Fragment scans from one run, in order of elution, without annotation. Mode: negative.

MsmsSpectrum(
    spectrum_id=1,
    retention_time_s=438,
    m_z=np.array([535.5000,545.4167,550.4493,551.7500,563.6667,564.3580,565.5833,592.5833,647.6728,650.0007,653.2500,664.3555]),
    rel_int=np.array([3,6,67,9,6,100,11,3,10,28,5,6])
)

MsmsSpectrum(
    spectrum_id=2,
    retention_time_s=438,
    m_z=np.array([521.6679,550.5588,551.4325,564.3259,565.5992,569.5000,585.0000,592.3341,607.3348,616.5000,617.2500,620.3359]),
    rel_int=np.array([12,68,34,100,56,6,26,14,13,8,4,12])
)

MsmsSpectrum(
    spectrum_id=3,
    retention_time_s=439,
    m_z=np.array([550.4779,551.4414,564.4777,565.4587,580.5000,647.8329,658.7500,673.5024]),
    rel_int=np.array([100,41,37,56,3,16,7,7])
)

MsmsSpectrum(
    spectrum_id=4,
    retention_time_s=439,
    m_z=np.array([550.4301,551.7500,552.4167,564.4250,565.4842,646.6192,647.5140,697.0833]),
    rel_int=np.array([37,4,3,100,26,12,10,17])
)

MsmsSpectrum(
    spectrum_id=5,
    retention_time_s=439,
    m_z=np.array([505.1667,550.3818,551.6761,564.4213,565.4982]),
    rel_int=np.array([13,21,6,100,31])
)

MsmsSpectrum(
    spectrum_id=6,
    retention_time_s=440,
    m_z=np.array([550.5144,562.6844,564.5037,565.6667,578.5010,581.5000,592.5480,646.9167,673.1691]),
    rel_int=np.array([100,3,96,3,11,15,15,5,9])
)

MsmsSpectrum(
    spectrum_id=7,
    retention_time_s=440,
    m_z=np.array([550.5173,562.3333,564.4755,565.5275,597.1667,621.1667,632.6667]),
    rel_int=np.array([100,36,82,11,2,8,6])
)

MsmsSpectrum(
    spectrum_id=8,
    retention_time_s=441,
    m_z=np.array([550.3832,551.6667,553.0833,562.4785,564.4579,565.5953,651.6667]),
    rel_int=np.array([86,8,10,8,100,11,27])
)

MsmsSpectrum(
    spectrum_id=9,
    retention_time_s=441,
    m_z=np.array([550.6290,551.4859,564.3473,648.8333,674.5006,675.0031,677.7500,680.5836,695.5837]),
    rel_int=np.array([48,36,100,43,13,7,6,23,6])
)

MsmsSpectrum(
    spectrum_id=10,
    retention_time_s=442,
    m_z=np.array([551.8333,556.3333,562.2642,564.4066,565.5780,567.5841]),
    rel_int=np.array([5,4,9,100,16,15])
)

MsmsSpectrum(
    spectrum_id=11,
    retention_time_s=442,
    m_z=np.array([550.5529,551.3748,555.2500,561.3535,564.3541,565.3948,647.7510,688.6704]),
    rel_int=np.array([61,45,4,4,100,23,45,3])
)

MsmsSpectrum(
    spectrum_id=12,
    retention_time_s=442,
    m_z=np.array([537.6667,550.4370,551.4630,564.3160,565.5485,638.7252]),
    rel_int=np.array([13,55,87,100,46,12])
)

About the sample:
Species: Mus musculus
Acquired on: TSQ Altis
Sample: treatment: PLX5622 diet (microglial depletion); material: cerebrum (brain); chromatography: None (Direct infusion); sample source: Cerebrum
Dataset: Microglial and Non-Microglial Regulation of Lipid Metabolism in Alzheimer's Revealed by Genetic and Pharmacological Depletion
